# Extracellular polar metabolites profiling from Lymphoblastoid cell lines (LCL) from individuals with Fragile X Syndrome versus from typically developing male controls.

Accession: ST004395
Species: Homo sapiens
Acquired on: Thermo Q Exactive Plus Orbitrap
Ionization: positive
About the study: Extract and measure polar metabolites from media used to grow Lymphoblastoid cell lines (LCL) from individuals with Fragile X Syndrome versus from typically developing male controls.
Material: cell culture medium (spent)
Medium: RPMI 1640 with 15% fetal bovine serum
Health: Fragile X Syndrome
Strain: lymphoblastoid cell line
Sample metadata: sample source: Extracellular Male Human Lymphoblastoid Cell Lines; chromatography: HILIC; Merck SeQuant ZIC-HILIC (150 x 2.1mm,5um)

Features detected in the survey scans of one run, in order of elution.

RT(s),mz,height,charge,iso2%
410,142.086,1.7e5,-,-
410,121.065,1.5e5,-,-
410,297.079,1.4e5,-,-
410,283.131,1.1e5,-,-
410,152.070,1.1e5,-,-
410,253.115,9.7e4,-,-
410,213.094,9.0e4,-,-
411,118.123,2.8e5,-,-
411,273.107,2.0e5,-,-
411,126.128,1.1e5,-,-
411,160.983,1.1e5,-,-
411,227.048,1.0e5,-,-
411,311.030,9.5e4,-,-
411,97.056,5.6e4,-,-
413,95.049,2.8e5,-,-
413,155.042,1.8e5,-,-
413,445.163,1.5e5,-,-
413,252.048,1.2e5,-,-
413,166.097,1.1e5,-,-
413,180.138,8.7e4,-,-
413,75.094,8.5e4,-,-
413,192.074,8.1e4,-,-
414,211.105,2.0e5,-,-
414,403.425,1.7e5,-,-
414,169.017,1.6e5,-,-
414,375.045,1.5e5,-,-
414,171.089,1.5e5,-,-
414,183.078,1.5e5,-,-
414,204.102,1.0e5,-,-
414,302.159,7.1e4,-,-
414,160.152,5.7e4,-,-
416,126.103,2.2e5,-,-
416,90.055,1.4e5,-,-
416,198.017,1.1e5,-,-
416,363.089,9.4e4,-,-
416,307.065,7.4e4,-,-
417,133.061,3.7e5,-,-
417,143.081,3.6e5,-,-
417,115.050,3.3e5,-,-
417,134.081,1.7e5,-,-
417,175.119,1.4e5,-,-
417,708.510,1.2e5,-,-
417,96.068,8.5e4,-,-
417,150.055,7.9e4,-,-
417,99.100,7.5e4,-,-
417,188.110,4.5e4,-,-
418,117.068,3.6e5,-,-
418,277.089,2.6e5,-,-
418,164.067,1.4e5,-,-
418,138.091,7.2e4,-,-
418,97.040,6.6e4,-,-
418,248.027,6.4e4,-,-
418,86.084,4.2e4,-,-
418,164.070,3.5e4,-,-
420,123.040,3.2e5,-,-
420,242.157,1.1e5,-,-
420,122.097,7.6e4,-,-
420,188.107,7.0e4,-,-
420,164.107,6.8e4,-,-
420,185.184,6.3e4,-,-
420,145.097,5.1e4,-,-
420,168.113,5.0e4,-,-
420,326.378,4.3e4,-,-
420,237.196,4.3e4,-,-
420,164.082,4.2e4,-,-
420,304.299,3.9e4,-,-
421,276.144,3.7e5,-,-
421,157.133,3.4e5,-,-
421,117.960,1.1e5,-,-
421,153.041,8.2e4,-,-
421,155.118,7.3e4,-,-
421,163.098,7.2e4,-,-
421,190.122,7.1e4,-,-
421,525.473,5.9e4,-,-
421,616.175,5.7e4,-,-
421,262.128,4.1e4,-,-
423,89.108,9.4e4,-,-
423,339.264,6.2e4,-,-
423,163.075,4.2e4,-,-
423,225.098,4.2e4,-,-
423,138.128,3.9e4,-,-
424,287.080,2.7e5,-,-
424,160.108,9.0e4,-,-
424,144.927,9.0e4,-,-
424,277.199,7.9e4,-,-
424,113.103,6.5e4,-,-
424,153.138,5.1e4,-,-
424,133.097,3.5e4,-,-
426,139.988,2.8e5,-,-
426,126.055,2.7e5,-,-
426,128.071,2.6e5,-,-
426,181.008,2.0e5,-,-
426,144.982,1.6e5,-,-
426,233.063,1.3e5,-,-
426,127.087,1.3e5,-,-
426,97.992,5.6e4,-,-
426,127.098,4.8e4,-,-
427,141.983,1.2e5,-,-
427,161.092,1.0e5,-,-
427,261.120,8.3e4,-,-
427,278.016,7.0e4,-,-
427,224.111,6.9e4,-,-
427,128.107,6.7e4,-,-
427,165.051,6.6e4,-,-
427,113.112,6.1e4,-,-
427,181.014,5.7e4,-,-
427,624.170,5.1e4,-,-
427,193.108,4.3e4,-,-
427,186.112,4.0e4,-,-
427,200.012,3.6e4,-,-
427,342.319,3.5e4,-,-
427,147.055,2.9e4,-,-
429,281.029,7.4e4,-,-
429,251.075,7.1e4,-,-
429,173.092,6.6e4,-,-
429,190.050,5.6e4,-,-
429,183.160,4.9e4,-,-
429,102.066,4.3e4,-,-
429,106.053,4.0e4,-,-
429,684.200,3.7e4,-,-
429,99.067,3.1e4,-,-
430,202.082,3.2e5,-,-
430,413.083,2.2e5,-,-
430,314.084,1.2e5,-,-
430,485.289,7.5e4,-,-
430,249.108,6.9e4,-,-
430,136.048,5.8e4,-,-
430,84.056,5.4e4,-,-
430,129.139,4.9e4,-,-
430,233.149,4.6e4,-,-
430,137.071,4.3e4,-,-
430,168.138,3.8e4,-,-
431,267.173,1.6e5,-,-
431,162.102,1.3e5,-,-
431,428.275,1.1e5,-,-
431,149.060,6.9e4,-,-
431,162.096,6.1e4,-,-
431,186.008,5.8e4,-,-
431,184.206,5.1e4,-,-
431,236.149,5.0e4,-,-
431,162.046,4.4e4,-,-
431,213.160,4.0e4,-,-
431,184.108,3.9e4,-,-
433,112.076,3.5e5,-,-
433,163.109,1.6e5,-,-
433,222.097,8.0e4,-,-
433,178.035,4.4e4,-,-
433,206.103,4.0e4,-,-
433,250.061,3.8e4,-,-
433,142.097,3.8e4,-,-
434,284.196,2.3e5,-,-
434,215.983,1.7e5,-,-
434,103.039,9.5e4,-,-
434,197.128,9.5e4,-,-
434,154.097,9.1e4,-,-
434,148.087,7.6e4,-,-
434,378.248,7.0e4,-,-
434,176.953,6.5e4,-,-
434,212.212,5.9e4,-,-
434,171.049,5.3e4,-,-
434,368.424,4.9e4,-,-
434,154.123,3.7e4,-,-
434,187.108,3.6e4,-,-
436,174.957,2.3e5,-,-
436,148.042,1.5e5,-,-
436,392.192,1.3e5,-,-
436,178.107,6.5e4,-,-
436,407.075,6.3e4,-,-
436,124.040,5.6e4,-,-
436,150.091,5.2e4,-,-
436,412.086,4.2e4,-,-
437,180.086,3.0e5,-,-
437,145.050,1.7e5,-,-
437,337.160,1.4e5,-,-
437,390.105,1.2e5,-,-
437,186.076,1.1e5,-,-
437,238.071,1.0e5,-,-
437,172.096,9.3e4,-,-
437,138.055,9.2e4,-,-
437,127.099,6.4e4,-,-
437,519.370,6.2e4,-,-
437,226.071,4.4e4,-,-
437,261.988,4.2e4,-,-
437,116.120,3.5e4,-,-
439,197.089,3.7e5,-,-
439,98.072,3.7e5,-,-
439,154.086,2.7e5,-,-
439,85.029,2.4e5,-,-
439,180.102,1.8e5,-,-
439,242.066,1.6e5,-,-
439,127.039,1.6e5,-,-
439,198.112,1.2e5,-,-
439,97.029,1.2e5,-,-
439,115.087,1.1e5,-,-
439,385.128,1.0e5,-,-
439,167.081,1.0e5,-,-
439,212.084,9.1e4,-,-
439,307.026,6.6e4,-,-
439,105.111,6.4e4,-,-
439,226.107,6.2e4,-,-
